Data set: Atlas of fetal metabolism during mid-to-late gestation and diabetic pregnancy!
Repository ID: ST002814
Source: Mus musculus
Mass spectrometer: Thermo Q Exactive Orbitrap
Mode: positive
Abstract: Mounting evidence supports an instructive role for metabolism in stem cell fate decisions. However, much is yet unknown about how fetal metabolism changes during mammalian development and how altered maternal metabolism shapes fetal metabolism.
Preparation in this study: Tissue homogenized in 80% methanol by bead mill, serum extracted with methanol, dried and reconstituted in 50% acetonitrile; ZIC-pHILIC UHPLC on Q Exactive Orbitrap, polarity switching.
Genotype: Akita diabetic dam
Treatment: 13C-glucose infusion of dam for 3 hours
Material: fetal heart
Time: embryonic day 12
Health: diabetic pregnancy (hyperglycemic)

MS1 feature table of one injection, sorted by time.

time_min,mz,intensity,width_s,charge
9.71,589.0092,1.4e4,16,-
9.71,136.0565,1.3e4,19,-
9.71,684.9523,1.3e4,16,-
9.71,215.1026,1.2e4,139,-
9.71,200.1838,1.1e4,16,-
9.71,426.9909,1.1e4,13,-
9.71,213.1324,1.1e4,97,-
9.71,97.0282,1.1e4,13,-
9.71,290.0724,1.1e4,26,-
9.71,589.9510,1.0e4,36,-
9.71,611.0655,9.5e3,16,-
9.71,384.2206,9.3e3,39,-
9.71,201.1235,7.7e3,312,-
9.76,139.0179,1.8e5,370,-
9.76,100.1125,1.4e5,29,1
9.76,212.0621,1.3e5,66,1
9.76,212.0845,1.2e5,155,-
9.76,586.9761,1.0e5,26,1
9.76,136.0617,7.6e4,36,-
9.76,262.0504,7.2e4,83,-
9.76,215.0941,5.9e4,158,-
9.76,212.1250,5.7e4,36,-
9.76,242.6417,5.2e4,23,2
9.76,545.9501,4.1e4,19,-
9.76,507.9634,3.7e4,19,-
9.76,212.1359,3.5e4,23,-
9.76,551.9517,3.5e4,36,1
9.76,507.8806,2.7e4,23,-
9.76,195.0878,2.4e4,107,-
9.76,423.1824,2.0e4,33,-
9.76,567.9307,1.9e4,36,-
9.76,333.1685,1.8e4,70,-
9.76,244.1177,1.5e4,43,-
9.76,665.9084,1.4e4,33,-
9.76,508.0534,1.4e4,16,-
9.76,226.1074,1.1e4,19,-
9.76,117.0701,1.0e4,197,-
9.76,741.0694,1.0e4,43,-
9.76,415.2110,1.0e4,117,-
9.76,202.1073,8.4e3,222,-
9.82,319.1133,1.3e5,19,-
9.82,364.0649,1.1e5,19,1
9.82,427.0949,5.8e4,20,-
9.82,178.0540,5.3e4,16,-
9.82,538.0832,4.7e4,19,-
9.82,710.0777,3.1e4,23,-
9.82,183.0400,2.6e4,23,-
9.82,237.1959,2.1e4,524,-
9.82,621.4444,2.0e4,36,-
9.82,416.1121,1.4e4,29,-
9.82,278.2112,1.2e4,426,-
9.82,621.5691,1.2e4,33,-
9.82,182.0237,1.0e4,43,-
9.82,215.1638,9.4e3,185,-
9.82,186.1125,8.9e3,98,-
9.87,177.0507,1.3e5,20,-
9.87,212.0540,3.4e4,33,-
9.87,179.0574,2.5e4,16,-
9.87,621.1937,1.9e4,20,-
9.87,321.0578,1.9e4,36,-
9.87,396.1067,1.6e4,16,-
9.87,134.1176,1.4e4,23,-
9.87,280.1621,1.1e4,417,-
9.87,139.0502,9.4e3,380,-
9.87,201.1596,9.3e3,59,-
9.87,249.1962,8.8e3,112,-
9.92,225.0158,2.7e5,20,1
9.92,243.0264,2.2e5,20,1
9.92,284.0835,2.0e5,23,-
9.92,281.0734,2.0e5,16,1
9.92,744.0823,1.2e5,20,1
9.92,267.0569,1.2e5,23,-
9.92,264.0469,1.1e5,20,1
9.92,768.0323,9.6e4,20,1
9.92,375.1143,8.4e4,16,1
9.92,231.0360,6.7e4,20,-
9.92,228.0259,6.0e4,20,1
9.92,249.0464,5.6e4,20,-
9.92,246.0364,5.4e4,20,1
9.92,212.1761,4.3e4,36,-
9.92,127.0392,4.2e4,16,-
9.92,207.0055,4.2e4,20,-
9.92,527.0867,4.1e4,16,-
9.92,472.1247,4.1e4,16,-
9.92,790.0133,3.8e4,20,1
9.92,771.0426,2.8e4,20,-
9.92,774.0524,2.8e4,20,-
9.92,364.0999,2.5e4,20,1
9.92,709.7912,2.1e4,20,-
9.92,98.9847,2.1e4,23,-
9.92,431.1426,1.6e4,16,-
9.92,402.0557,1.4e4,13,-
9.92,210.0157,1.3e4,13,-
9.92,203.1190,1.2e4,20,-
9.92,214.9709,1.2e4,70,-
9.92,213.0255,1.1e4,13,-
9.92,247.0936,1.1e4,23,-
9.92,887.9796,1.0e4,13,-
9.92,271.2265,8.3e3,272,-
9.98,289.0388,7.8e4,23,-
9.98,286.0287,7.3e4,20,1
9.98,521.0663,6.8e4,16,1
9.98,290.1456,4.2e4,20,-
9.98,524.0767,3.8e4,16,-
9.98,543.0486,3.7e4,13,-
9.98,298.9927,3.1e4,20,-
9.98,523.0731,2.8e4,13,-
9.98,211.0352,2.7e4,20,-
9.98,494.1066,2.3e4,20,-
9.98,549.0693,1.8e4,13,-
9.98,546.0583,1.8e4,13,-
9.98,372.5447,1.8e4,20,-
9.98,333.0860,1.5e4,83,-
9.98,340.0099,1.3e4,20,-
9.98,360.9958,1.1e4,13,-
10.04,304.1612,1.3e5,20,1
10.04,243.0740,1.3e5,34,1
10.04,276.1552,9.4e4,23,1
10.04,147.1128,7.6e4,30,-
10.04,408.1610,6.5e4,17,-
10.04,212.0113,5.3e4,36,-
10.04,277.1027,5.3e4,17,-
10.04,350.1554,4.5e4,13,-
10.04,343.0536,3.2e4,20,-
10.04,301.1521,2.8e4,23,-
10.04,204.1475,2.5e4,20,-
10.04,351.0683,2.2e4,30,-
10.04,402.9774,2.2e4,23,-
10.04,475.2034,2.0e4,17,-
10.04,709.9349,1.9e4,29,-
10.04,339.0140,1.5e4,17,-
10.04,210.0396,1.2e4,20,-
10.09,327.0795,1.0e5,20,-
10.09,265.0560,2.3e4,30,-
10.09,262.1388,1.7e4,30,-
10.09,538.1673,1.5e4,20,-
10.09,145.0972,1.2e4,198,-
10.09,710.3641,9.3e3,23,-
10.15,404.0251,4.7e4,24,-
10.15,187.0003,2.5e4,30,-
10.15,328.9948,2.4e4,17,-
10.15,336.1396,1.5e4,20,-
10.15,208.9824,1.0e4,14,-
10.15,204.0271,1.0e4,20,-
10.15,190.0103,7.3e3,14,-
10.15,275.9343,6.7e3,17,-
10.20,291.0820,1.7e5,21,1
10.20,142.9481,1.3e5,24,-
10.20,218.9841,5.6e4,77,-
10.20,290.0979,5.5e4,27,-
10.20,203.0066,3.7e4,31,-
10.20,217.9500,3.2e4,24,-
10.20,164.9300,2.8e4,17,-
10.20,308.1083,2.2e4,20,-
10.20,262.9068,2.0e4,20,-
10.20,158.9220,1.7e4,27,-
10.20,300.8915,1.3e4,14,-
10.20,297.9163,1.2e4,17,-
10.20,354.0356,1.1e4,17,-
10.20,239.9321,9.1e3,17,-
10.26,212.0590,1.2e5,70,-
10.26,313.0638,8.3e4,17,-
10.26,192.0503,8.1e4,21,-
10.26,332.0535,2.8e4,37,-
10.26,394.1451,2.2e4,20,-
10.26,329.0377,2.1e4,21,-
10.26,220.9251,2.0e4,27,-
10.26,260.0105,1.9e4,63,-
10.26,362.0619,1.7e4,14,-
10.26,128.9536,1.6e4,20,-
10.26,395.0865,1.5e4,17,-
10.26,524.1517,1.2e4,14,-
10.26,300.9834,9.7e3,17,-
10.26,410.0309,9.7e3,14,-
10.26,122.0065,9.2e3,14,-
10.26,177.9574,8.7e3,20,-
10.26,206.0553,8.0e3,27,-
10.32,340.0804,8.9e4,17,-
10.32,746.0979,5.7e4,17,1
10.32,667.1692,1.6e4,17,-
10.32,236.1126,7.0e3,40,-
10.32,187.0965,6.5e3,61,-
10.32,187.1078,6.4e3,37,-
10.38,315.1581,1.4e5,60,-
10.38,250.0508,1.2e5,24,-
10.38,238.0377,5.1e4,17,-
10.38,146.1652,3.0e4,21,-
10.38,355.0187,2.8e4,17,-
10.38,277.1989,2.5e4,397,-
10.38,176.0920,2.3e4,91,-
10.38,254.1610,1.7e4,27,-
10.38,306.0930,1.6e4,27,-
10.38,342.2019,1.5e4,93,-
10.38,151.1117,1.2e4,427,-
10.38,217.0067,1.2e4,17,-
10.38,332.1852,1.1e4,238,-
10.38,150.0761,9.7e3,190,-
10.38,166.0863,8.8e3,138,-
10.38,218.1386,8.6e3,205,-
10.38,388.1964,8.3e3,27,-
10.38,353.1551,7.7e3,17,-
10.38,99.0557,7.1e3,334,-
10.38,330.2021,6.9e3,27,-
10.43,308.0814,1.2e5,17,2
10.43,651.1093,9.4e4,17,1
10.43,590.0892,7.7e4,20,1
10.43,212.1054,7.6e4,37,-
10.43,164.1282,6.9e4,23,-
10.43,657.1238,6.8e4,20,1
10.43,382.2002,5.6e4,24,1
10.43,824.2466,4.7e4,17,1
10.43,669.0788,4.3e4,20,1
10.43,399.1443,2.7e4,27,-
10.43,632.1324,2.7e4,13,-
10.43,315.1854,2.6e4,21,-
10.43,537.0983,2.5e4,21,-
10.43,211.0030,2.3e4,20,-
10.43,673.0896,1.9e4,14,-
10.43,153.2880,1.7e4,14,-
10.43,401.2476,1.6e4,159,-
10.43,193.1335,1.6e4,150,-
10.43,484.1161,1.6e4,17,-
10.43,143.0815,1.5e4,243,-
10.43,326.0568,1.4e4,14,-
10.43,654.1116,1.4e4,14,-
10.43,439.2109,1.4e4,14,-
10.43,467.9967,1.3e4,27,-
10.43,198.1124,1.2e4,47,-
10.43,186.1238,1.2e4,267,-
10.43,175.1190,1.1e4,24,-
10.43,370.2333,1.1e4,70,-
10.43,198.1235,1.0e4,268,-
10.43,268.1036,9.8e3,81,-
10.43,354.2847,8.7e3,62,-
10.43,173.1365,8.7e3,391,-
10.43,286.2011,8.6e3,23,-
10.43,224.1282,8.2e3,171,-
10.43,200.2010,8.1e3,128,-
10.43,189.1229,8.1e3,218,-
10.43,264.1592,8.0e3,89,-
10.43,200.1644,8.0e3,47,-
10.43,118.1006,7.8e3,327,-
10.43,144.1383,7.3e3,30,-
10.43,226.1799,7.2e3,118,-
10.43,178.9862,7.1e3,24,-
10.49,612.1272,1.1e5,17,-
10.49,277.1028,8.1e4,17,-
10.49,613.1790,5.1e4,23,-
10.49,298.1871,4.6e4,13,-
10.49,749.0798,4.0e4,23,1
10.49,195.0252,2.6e4,20,-
10.49,257.1496,2.1e4,23,-
10.49,558.1604,2.0e4,13,-
10.49,246.1334,1.9e4,156,-
10.49,252.0292,1.6e4,17,-
10.49,771.0609,1.1e4,17,-
10.49,226.1074,9.5e3,47,-
10.49,183.1018,8.9e3,79,-
10.49,79.0295,8.5e3,111,-
10.49,200.1836,8.2e3,341,-
10.49,211.8499,8.0e3,20,-
10.49,173.0810,7.9e3,204,-
10.49,447.3464,7.8e3,82,-
10.49,171.0881,6.8e3,34,-
10.49,150.0267,6.2e3,82,-
10.54,733.1080,1.7e5,20,1
10.54,263.0872,1.1e5,16,-
10.54,168.9897,3.0e4,20,-
10.54,755.0932,2.7e4,20,-
10.54,134.9665,2.7e4,23,-
10.54,556.1375,2.6e4,17,-
10.54,79.0135,2.3e4,16,-
10.54,186.0161,1.9e4,20,-
10.54,316.1617,1.8e4,50,-
10.54,322.0769,1.2e4,20,-
10.54,173.1172,1.1e4,58,-
10.54,190.9717,1.0e4,13,-
10.54,189.1136,1.0e4,133,-
10.54,129.0660,8.9e3,37,-
10.54,133.0609,8.9e3,58,-
10.54,201.1124,8.7e3,134,-
10.54,394.1890,8.6e3,34,-
10.54,253.1798,7.6e3,370,-
10.60,248.0763,6.9e4,20,-
10.60,388.1093,5.6e4,17,2
10.60,831.0754,5.4e4,13,1
10.60,249.0716,4.2e4,20,-
10.60,775.2116,3.2e4,30,1
10.60,212.1385,2.7e4,34,-
10.60,212.1788,2.7e4,27,-
10.60,245.0770,1.4e4,17,-
10.60,243.1373,9.6e3,75,-
10.60,166.0976,9.6e3,215,-
10.60,230.1748,6.2e3,111,-
10.65,212.0632,8.7e4,37,-
10.65,212.1241,2.4e4,20,-
10.65,290.0722,1.1e4,27,-
10.65,190.0711,7.0e3,20,-
10.65,271.0536,6.6e3,13,-
10.71,137.9832,1.0e5,20,-
10.71,252.9770,7.2e4,16,-
10.71,212.1060,6.9e4,37,-
10.71,257.9323,5.6e4,20,-
10.71,176.9615,5.2e4,24,-
10.71,133.0279,5.1e4,16,-
10.71,248.0216,4.5e4,16,-
10.71,212.0112,3.9e4,24,-
10.71,262.8877,3.9e4,20,-
10.71,260.0011,3.7e4,24,-
10.71,198.9434,3.5e4,31,-
10.71,212.1090,3.1e4,34,-
10.71,218.9748,2.6e4,24,-
10.71,240.9057,2.2e4,20,-
10.71,621.9375,2.2e4,20,-
10.71,193.9882,2.1e4,24,-
10.71,235.9504,2.1e4,13,-
10.71,183.9652,2.1e4,24,-
10.71,292.9419,1.8e4,13,-
10.71,354.0258,1.5e4,23,-
10.71,316.9513,1.3e4,24,-
10.71,278.8615,1.2e4,16,-
10.71,202.9974,1.2e4,24,-
10.71,240.9150,1.1e4,27,-
10.71,599.9789,9.3e3,17,-
10.71,397.1022,8.4e3,13,-
10.71,390.9184,8.2e3,13,-
10.71,342.1696,6.4e3,307,-
10.76,484.9754,1.9e5,23,1
10.76,506.9584,1.6e5,23,1
10.76,185.1285,1.5e5,27,2
10.76,142.9386,1.4e5,27,-
10.76,547.9714,5.2e4,27,1
10.76,523.9714,3.4e4,31,1
10.76,505.0121,3.0e4,20,1
10.76,158.9125,2.8e4,24,-
10.76,244.0235,1.8e4,24,-
10.76,561.9688,1.6e4,23,-
10.76,522.9329,1.5e4,20,-
10.76,637.9158,1.1e4,16,-
10.76,236.9850,1.1e4,24,-
10.76,274.0319,1.0e4,14,-
10.76,564.9979,9.7e3,27,-
10.76,240.1708,8.8e3,54,-
10.76,250.0380,8.4e3,16,-
10.76,284.0431,8.4e3,13,-
10.76,509.9681,8.2e3,13,-
10.76,202.1440,7.6e3,84,-
10.76,487.9843,7.6e3,13,-
10.76,300.9742,7.2e3,16,-
10.76,288.1955,6.1e3,87,-
10.76,242.1578,6.0e3,42,-
10.82,444.0312,8.4e4,27,1
10.82,528.9410,3.2e4,27,-
10.82,563.9490,2.8e4,27,-
10.82,164.9205,2.8e4,31,-
10.82,466.0130,1.5e4,24,-
10.82,224.9787,1.5e4,20,-
10.82,240.9567,1.4e4,23,-
10.82,626.9046,1.4e4,23,-
10.82,262.8969,1.3e4,27,-
10.82,524.9553,1.2e4,24,-
10.82,212.1180,1.2e4,31,-
10.82,718.0456,1.2e4,14,-
10.82,193.0344,9.8e3,17,-
10.82,228.1704,9.6e3,21,-
10.82,297.9067,8.6e3,20,-
10.82,318.8923,8.1e3,20,-
10.82,220.1820,7.7e3,348,-
10.82,777.2146,7.5e3,20,-
10.82,566.9240,7.4e3,17,-
10.82,620.8984,6.4e3,17,-
10.82,447.0398,6.4e3,13,-
10.82,180.8945,6.2e3,14,-
10.82,100.0398,5.9e3,31,-
10.88,210.0610,8.6e4,21,-
10.88,211.0644,2.4e4,21,-
10.88,212.0690,2.0e4,24,-
10.88,604.9192,9.0e3,17,-
10.88,569.9530,8.0e3,21,-
10.88,585.9307,7.3e3,14,-
10.88,157.0356,6.2e3,14,-
10.88,274.2737,6.1e3,107,-
10.88,232.1182,5.6e3,45,-
10.94,215.0161,1.6e5,21,-
10.94,216.0193,4.2e4,21,-
10.94,368.0408,3.6e4,21,1
10.94,217.0228,3.1e4,21,-
10.94,230.9902,2.9e4,14,-
10.94,264.0714,1.7e4,21,-
10.94,385.0672,1.5e4,18,-
10.94,390.0226,1.5e4,18,-
10.94,297.0564,1.3e4,25,-
10.94,374.0606,9.7e3,14,-
10.94,371.0510,9.3e3,14,-
10.94,357.2263,7.7e3,21,-
10.94,586.9754,6.3e3,38,-
10.99,191.1390,2.1e5,21,1
10.99,606.0838,3.8e4,21,1
10.99,236.9985,1.8e4,42,-
10.99,612.1043,9.8e3,14,-
